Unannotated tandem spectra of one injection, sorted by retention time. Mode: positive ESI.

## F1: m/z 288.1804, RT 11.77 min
<mzs>57.0331 72.9621 85.0750 102.0970 112.0831 116.0220 158.9740 202.0760 202.8800 203.2210 210.1951 214.9980 270.0450 288.1830</mzs>
<intensities>91 68 44 121 50 390 166 85 100 50 36 141 49 1000</intensities>

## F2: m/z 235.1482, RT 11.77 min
<mzs>56.9641 81.0540 95.0520 100.9550 105.0950 107.1480 109.1330 123.0351 133.1131 175.1261 179.0701 193.0461 217.1190 220.1290</mzs>
<intensities>1000 39 79 38 37 44 44 81 54 69 878 44 73 128</intensities>

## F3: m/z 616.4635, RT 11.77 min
<mzs>117.1220 119.0750 123.1160 133.0470 172.9641 175.0831 177.0331 200.9510 202.2420 353.9330 371.1060 433.7320 568.0880 599.4160</mzs>
<intensities>332 1000 114 463 135 408 135 112 457 112 110 106 123 144</intensities>

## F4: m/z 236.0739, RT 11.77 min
<mzs>56.9961 57.9770 58.8990 76.9771 95.0960 104.9930 107.1151 136.0681 140.9440 179.1490 180.1461 218.1790 218.9770 221.1700</mzs>
<intensities>329 123 39 126 612 66 39 45 619 114 376 61 1000 44</intensities>

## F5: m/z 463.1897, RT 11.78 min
<mzs>73.0350 91.0510 119.1230 132.9630 149.0161 167.0180 223.0250 299.0200 329.1280 342.0460 358.9240 359.3080 359.9871 430.1750</mzs>
<intensities>129 232 58 84 150 69 70 71 70 151 213 137 1000 458</intensities>

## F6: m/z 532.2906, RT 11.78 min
<mzs>74.1011 80.9900 100.0510 102.1110 117.0750 119.0770 123.0200 134.9751 202.0190 216.0830 284.8640 285.2390 414.9980 461.0440</mzs>
<intensities>75 55 51 87 84 1000 158 109 84 71 57 90 45 63</intensities>

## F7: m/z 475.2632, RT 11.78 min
<mzs>59.9621 61.0551 73.0500 91.0420 119.1190 120.0640 133.0200 134.0591 135.0661 136.0290 194.9931 416.1451 457.0721 458.2291</mzs>
<intensities>528 36 48 36 1000 216 62 27 129 46 29 81 31 36</intensities>

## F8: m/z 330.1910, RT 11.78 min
<mzs>56.9281 66.9300 73.9570 81.0200 91.0161 95.1320 98.9740 115.0760 123.0741 149.0720 190.0660 223.0670 241.0710 267.1390</mzs>
<intensities>129 138 142 187 1000 161 243 563 606 557 135 156 215 169</intensities>

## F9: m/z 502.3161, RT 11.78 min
<mzs>72.0110 73.0240 74.0360 89.0910 90.1170 102.1091 119.1110 120.0020 121.0730 135.0550 136.0440 174.1370 298.8361 417.2350</mzs>
<intensities>94 45 39 437 1000 35 580 108 58 101 34 33 42 40</intensities>

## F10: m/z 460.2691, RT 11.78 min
<mzs>72.9761 91.0321 118.9780 120.0990 133.0670 149.0201 166.9441 223.0830 224.9670 340.9260 341.2941 343.0110 358.9920 429.1460</mzs>
<intensities>129 94 134 122 43 98 100 42 38 131 52 60 1000 363</intensities>

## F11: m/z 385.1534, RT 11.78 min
<mzs>149.0650 166.9680 169.1051 221.0750 222.9010 225.0490 225.8400 227.0310 239.2310 240.8060 241.1680 299.0790 301.1241 331.1230</mzs>
<intensities>334 267 187 232 349 752 198 1000 250 195 429 213 267 187</intensities>

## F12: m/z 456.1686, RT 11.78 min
<mzs>58.9810 80.9880 83.9670 86.0261 88.9710 97.0301 123.1561 124.1560 256.0290 284.8340 311.1571 327.1690 356.3161 438.3430</mzs>
<intensities>455 305 367 351 406 304 1000 742 336 414 334 583 746 367</intensities>

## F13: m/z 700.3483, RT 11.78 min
<mzs>149.0330 167.0740 201.0161 221.0990 223.0761 225.0781 227.0090 239.0260 240.0050 240.9940 286.1860 295.1111 299.0760 369.0980</mzs>
<intensities>115 129 104 232 101 325 173 261 119 120 1000 129 213 192</intensities>

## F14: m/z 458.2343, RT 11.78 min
<mzs>102.0531 119.0551 121.0520 123.0211 124.0540 133.0680 135.1631 285.1530 315.2520 371.2471 421.2190 425.0141 439.0941 440.1580</mzs>
<intensities>96 1000 56 176 47 170 66 49 54 49 59 47 111 93</intensities>

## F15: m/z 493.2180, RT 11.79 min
<mzs>69.0290 80.0070 101.9930 119.1021 120.1191 123.1440 135.0460 146.8961 179.1241 183.9580 202.0680 285.3190 476.1080 485.2601</mzs>
<intensities>172 1000 208 679 266 282 174 94 80 91 152 106 93 85</intensities>

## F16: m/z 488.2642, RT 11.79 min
<mzs>74.1011 75.1020 76.0670 99.0321 101.9930 119.0440 120.1130 121.0920 129.1061 133.0090 135.0490 136.0060 416.2010 417.3100</mzs>
<intensities>667 185 157 80 61 1000 434 98 41 45 152 101 43 44</intensities>

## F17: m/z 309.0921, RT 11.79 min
<mzs>57.0290 59.0020 81.0831 83.0870 95.0191 101.0170 107.0730 117.0051 123.0331 133.0820 135.0370 137.0820 213.0530 291.2210</mzs>
<intensities>231 1000 70 80 76 71 102 91 460 63 69 84 74 116</intensities>

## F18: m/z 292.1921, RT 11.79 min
<mzs>57.0530 73.9950 81.0031 109.1040 121.0301 121.9540 143.0480 144.9581 146.0371 197.1911 197.9540 232.1030 250.0651 274.2281</mzs>
<intensities>353 164 308 138 1000 461 137 135 138 268 291 317 160 272</intensities>

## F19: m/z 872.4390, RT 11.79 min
<mzs>80.8731 119.0451 135.1501 145.0481 160.9910 281.2140 437.1490 440.0860 455.2160 457.2761 599.2831 715.8020 817.9990 835.1140</mzs>
<intensities>112 1000 93 84 98 79 355 213 145 92 140 74 73 82</intensities>

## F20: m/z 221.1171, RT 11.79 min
<mzs>56.9960 73.0061 74.0380 90.9880 92.0910 95.0230 96.0250 137.0640 138.1210 162.0180 165.9871 176.0100 180.0480 204.1270</mzs>
<intensities>116 971 542 1000 566 139 98 106 120 126 202 94 172 254</intensities>

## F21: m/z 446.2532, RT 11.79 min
<mzs>68.9561 73.0470 91.0700 99.0571 119.0900 129.0190 133.0920 135.0820 146.9870 148.9990 281.1560 359.0370 359.9661 415.1800</mzs>
<intensities>43 30 29 149 1000 38 26 288 31 21 48 33 85 63</intensities>

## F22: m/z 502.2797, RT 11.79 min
<mzs>88.1060 89.0731 119.0950 120.1281 135.1010</mzs>
<intensities>1000 210 138 58 24</intensities>

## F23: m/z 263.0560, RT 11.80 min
<mzs>54.9670 56.9201 69.0080 71.0090 85.0930 95.0310 107.0650 113.0440 133.0101 135.0601 164.0480 164.9261 203.1510 221.0410</mzs>
<intensities>466 341 313 318 345 562 330 526 918 346 442 850 397 1000</intensities>

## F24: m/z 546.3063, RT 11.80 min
<mzs>88.0550 90.0021 102.0400 114.0560 119.1360 123.0830 131.0450 132.0180 135.0150 164.8330 202.1380 216.0230 285.2470 415.1981</mzs>
<intensities>287 150 41 94 1000 85 92 655 195 51 66 47 42 97</intensities>

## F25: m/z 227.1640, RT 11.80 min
<mzs>55.0070 57.0420 69.0670 72.9840 81.0600 83.0421 84.9990 97.1120 107.0500 109.0691 111.0391 121.1290 123.0560 209.0430</mzs>
<intensities>1000 40 46 185 25 482 25 27 22 38 23 35 42 52</intensities>

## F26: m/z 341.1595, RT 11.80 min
<mzs>54.9540 56.9400 72.9260 81.1030 91.0581 99.0741 133.0361 163.0820 164.9250 176.9950 224.9730 267.1611 323.0360 324.9850</mzs>
<intensities>198 35 553 35 551 1000 62 38 42 332 34 46 36 206</intensities>

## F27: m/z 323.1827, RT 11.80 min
<mzs>57.0160 58.9710 98.9620 107.1290 109.0680 121.0680 133.0950 137.0470 165.0490 173.1240 229.2330 281.1840 287.3230 305.0811</mzs>
<intensities>331 328 1000 307 297 417 492 501 487 284 349 289 378 463</intensities>

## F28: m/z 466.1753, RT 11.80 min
<mzs>73.0480 119.0970 123.1370 133.0310 135.1481 147.1081 153.0390 223.1110 337.0480 362.9370 365.9391 393.1030 449.0440 449.4901</mzs>
<intensities>52 166 94 58 63 52 55 123 217 60 48 1000 193 72</intensities>

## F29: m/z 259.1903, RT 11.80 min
<mzs>54.9810 101.0200 110.8540 121.0990 122.9760 129.0810 133.1040 147.0130 159.0280 171.0910 198.9731 203.1211 215.0591 217.1290</mzs>
<intensities>636 622 394 479 385 474 1000 817 669 394 455 448 520 503</intensities>

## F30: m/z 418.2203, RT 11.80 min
<mzs>56.9940 71.0201 85.0350 95.1150 105.0240 119.0650 120.1200 121.9930 135.0650 136.0460 149.0591 166.9020 401.2390</mzs>
<intensities>330 820 515 38 27 455 437 35 30 22 1000 45 59</intensities>

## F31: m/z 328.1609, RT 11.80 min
<mzs>57.0361 81.0530 84.0850 90.9490 98.9110 123.0870 143.0780 196.0760 202.0500 221.0910 224.9740 229.2481 238.9210 239.2931</mzs>
<intensities>204 112 154 110 575 279 189 168 206 1000 497 113 957 456</intensities>

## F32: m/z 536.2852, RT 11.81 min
<mzs>73.0160 122.0250 122.9351 148.9270 166.9430 221.1210 222.9671 239.0980 281.0211 298.9680 345.0150 358.9780 415.0351 503.1440</mzs>
<intensities>42 284 46 146 164 56 47 55 147 1000 133 129 344 107</intensities>

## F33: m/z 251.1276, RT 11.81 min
<mzs>56.9470 58.9291 81.0580 95.0570 98.9110 109.1300 120.0140 149.0060 152.9500 163.0700 175.1370 191.0721 195.0900 233.1390</mzs>
<intensities>161 1000 59 130 328 53 70 275 80 48 60 69 47 135</intensities>

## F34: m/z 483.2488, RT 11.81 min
<mzs>68.9581 69.9551 89.0550 102.0420 123.1391 133.0610 159.1141 184.1590 202.0950 216.1490 285.0220 285.3490 335.1740 391.6591</mzs>
<intensities>874 362 323 483 573 361 272 570 1000 601 299 544 479 280</intensities>

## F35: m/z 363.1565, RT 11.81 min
<mzs>56.9650 83.9411 102.0761 123.1471 143.0121 149.0551 158.9910 184.1900 193.1650 202.1160 203.0860 216.1270 251.1171 285.1770</mzs>
<intensities>389 195 381 626 267 1000 151 184 198 522 149 324 149 172</intensities>

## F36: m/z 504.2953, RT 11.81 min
<mzs>71.9260 88.0631 89.0780 90.0760 102.1110 119.0530 120.0711 121.0550 123.1130 133.0381 135.0450 149.0291 174.0390 417.3081</mzs>
<intensities>58 1000 304 725 22 351 83 28 29 36 53 22 24 24</intensities>

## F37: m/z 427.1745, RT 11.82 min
<mzs>56.9901 71.0700 81.0581 121.0490 133.0560 139.0600 149.0430 167.0940 185.1490 203.1210</mzs>
<intensities>76 132 32 119 91 279 22 20 245 1000</intensities>

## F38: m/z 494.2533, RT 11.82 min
<mzs>73.0671 80.0150 96.9790 102.0461 119.0021 120.0930 123.1430 129.0720 134.1570 135.0390 179.0141 196.0061 284.9700 460.4550</mzs>
<intensities>116 1000 131 197 717 241 147 123 132 364 103 103 162 102</intensities>

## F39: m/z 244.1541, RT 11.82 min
<mzs>54.9141 72.9721 83.1031 84.9830 111.9510 123.0610 135.0240 141.0460 144.0420 159.9180 162.0391 180.1740 215.9530 226.1630</mzs>
<intensities>841 228 1000 134 81 53 58 60 66 310 63 56 110 144</intensities>

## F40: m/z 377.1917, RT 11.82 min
<mzs>54.9230 55.9560 56.9891 83.1000 84.0791 84.9190 102.1140 123.1480 124.0310 126.0650 135.0201 202.1210 274.9620 336.3600</mzs>
<intensities>425 582 478 446 1000 830 734 786 538 537 524 911 422 417</intensities>

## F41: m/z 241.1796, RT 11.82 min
<mzs>54.9271 56.9780 69.0121 81.0660 83.1110 95.0070 97.0731 109.0480 111.1050 120.9911 123.1120 198.9990 223.0310 241.1790</mzs>
<intensities>214 303 261 137 178 245 205 195 134 215 159 156 221 1000</intensities>

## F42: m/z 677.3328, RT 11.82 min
<mzs>133.9701 145.0331 178.8620 188.8060 216.2520 263.0620 273.8291 358.1790 437.1811 439.1720 494.0300 505.2720 641.2610 659.1371</mzs>
<intensities>42 38 36 39 44 1000 41 35 177 35 40 34 38 47</intensities>

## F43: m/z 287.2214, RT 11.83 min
<mzs>69.0110 85.9550 99.0070 111.0410 112.0360 113.0700 134.9881 136.0471 171.0840 171.9440 173.9131 200.9431 202.0070 269.1090</mzs>
<intensities>100 51 122 53 58 44 132 74 57 42 38 489 1000 59</intensities>

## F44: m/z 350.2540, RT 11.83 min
<mzs>56.9480 95.0481 99.0780 102.0210 133.1600 143.0520 145.0210 147.0801 148.0270 171.1240 201.9480 216.0841 218.0430 250.1770</mzs>
<intensities>148 134 155 122 361 416 177 121 240 1000 225 284 102 107</intensities>

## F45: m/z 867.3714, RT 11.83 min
<mzs>80.9890 84.0500 122.9490 133.0461 437.0680 437.4650 438.2141 439.2630 453.0591 454.2050 455.2390 485.1290 726.1420 802.9581</mzs>
<intensities>83 85 84 111 323 106 451 181 273 346 1000 87 85 105</intensities>

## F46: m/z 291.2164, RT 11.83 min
<mzs>56.9711 68.9411 85.0150 95.0191 105.0270 109.1370 120.9950 123.1430 165.0230 179.1261 197.0780 243.2240 245.2150 273.0810</mzs>
<intensities>75 21 31 25 43 43 1000 52 25 21 529 41 27 25</intensities>

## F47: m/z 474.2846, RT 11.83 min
<mzs>91.0601 119.0561 135.1170 148.9940 166.9861 221.0750 225.0870 239.0621 281.1210 295.1390 299.0950 313.0840 355.0300 369.1270</mzs>
<intensities>88 1000 95 258 339 436 553 684 86 406 507 90 79 443</intensities>

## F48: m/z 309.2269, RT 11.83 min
<mzs>56.9520 68.9610 71.0180 72.9990 82.9401 90.9400 95.0970 97.0790 133.1000 221.0970 225.0110 227.0381 237.1880 239.0540</mzs>
<intensities>91 58 65 182 52 182 51 54 66 713 408 48 40 1000</intensities>

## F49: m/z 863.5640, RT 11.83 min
<mzs>102.0390 190.1400 198.8931 217.2010 333.1581 437.0601 438.2470 439.1230 441.3410 537.6720 619.5671 663.2600 686.0720 829.5350</mzs>
<intensities>74 68 76 89 88 870 1000 287 75 173 72 182 92 71</intensities>

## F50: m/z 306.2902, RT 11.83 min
<mzs>54.9270 57.0631 73.0000 88.0351 99.0070 111.0720 113.0870 123.0740 135.0680 164.0730 165.0390 165.8210 271.2120 288.1680</mzs>
<intensities>77 85 99 195 1000 61 151 87 63 286 434 79 68 119</intensities>

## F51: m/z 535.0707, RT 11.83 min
<mzs>61.9421 73.0150 123.1031 221.1550 223.0501 224.9661 239.0031 241.2130 281.1030 298.9740 335.1851 439.2360 517.1330 517.9020</mzs>
<intensities>1000 172 165 279 242 268 371 274 150 180 129 167 251 281</intensities>

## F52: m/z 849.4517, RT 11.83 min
<mzs>119.1201 120.0660 135.0910 136.0631 184.2120 221.1660 282.9230 415.1281 416.2070 417.1000 435.1320 437.3690 596.9850 642.1220</mzs>
<intensities>1000 702 298 207 102 152 106 124 276 422 224 364 185 117</intensities>

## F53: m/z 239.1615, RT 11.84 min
<mzs>56.9331 68.9811 73.0050 89.0620 90.9660 95.0950 105.0380 109.0470 119.1070 123.0751 165.0780 193.1480 206.9970 221.0560</mzs>
<intensities>273 169 280 272 472 254 302 214 163 230 196 158 147 1000</intensities>

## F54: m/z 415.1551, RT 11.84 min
<mzs>118.9230 129.0850 133.1470 135.0580</mzs>
<intensities>1000 31 184 305</intensities>

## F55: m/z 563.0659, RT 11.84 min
<mzs>88.1201 145.9480 148.9660 203.1420 285.7300 291.0580 330.8220 337.2870 380.7751 437.1390 503.2440 517.2450 523.8701 545.2401</mzs>
<intensities>468 353 894 486 507 872 403 322 347 1000 385 486 668 651</intensities>

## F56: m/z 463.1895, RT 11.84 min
<mzs>73.0540 91.0690 120.0770 133.0990 149.0160 166.9890 223.0640 225.1290 226.9820 340.9330 342.8850 358.9840 429.0771 445.0640</mzs>
<intensities>131 93 31 36 97 70 23 43 21 191 30 1000 263 53</intensities>

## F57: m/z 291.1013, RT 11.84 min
<mzs>56.9501 74.0180 109.1011 121.0800 122.0130 122.9601 184.1951 196.9620 198.0081 202.0970 213.0791 232.1510 250.1900 274.1081</mzs>
<intensities>78 75 48 1000 540 140 56 182 443 74 70 63 67 65</intensities>

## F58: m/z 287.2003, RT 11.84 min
<mzs>54.9580 69.0520 99.0240 111.0550 112.0450 135.0331 135.9970 171.0501 171.9530 201.1020 202.0051 227.2110 259.0800 269.0870</mzs>
<intensities>49 75 201 83 38 144 107 42 46 505 1000 46 44 99</intensities>

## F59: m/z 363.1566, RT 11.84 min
<mzs>56.8930 58.0330 70.9460 88.0090 94.9191 97.0480 102.0750 121.1090 124.0380 148.9680 150.0050 173.1300 318.2841 346.0920</mzs>
<intensities>534 151 188 479 189 250 242 258 165 1000 385 165 206 178</intensities>

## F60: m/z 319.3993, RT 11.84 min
<mzs>54.9930 57.0070 80.9810 95.1321 106.9670 109.0660 121.0981 137.0991 145.0030 151.0931 202.0030 225.1051 273.2190 301.1510</mzs>
<intensities>81 117 94 186 90 163 427 99 89 83 134 138 81 1000</intensities>

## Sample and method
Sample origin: Homo sapiens
MS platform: Orbitrap Eclipse
Material: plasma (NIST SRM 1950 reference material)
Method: MS/MS in quadrupole linear ion trap
Data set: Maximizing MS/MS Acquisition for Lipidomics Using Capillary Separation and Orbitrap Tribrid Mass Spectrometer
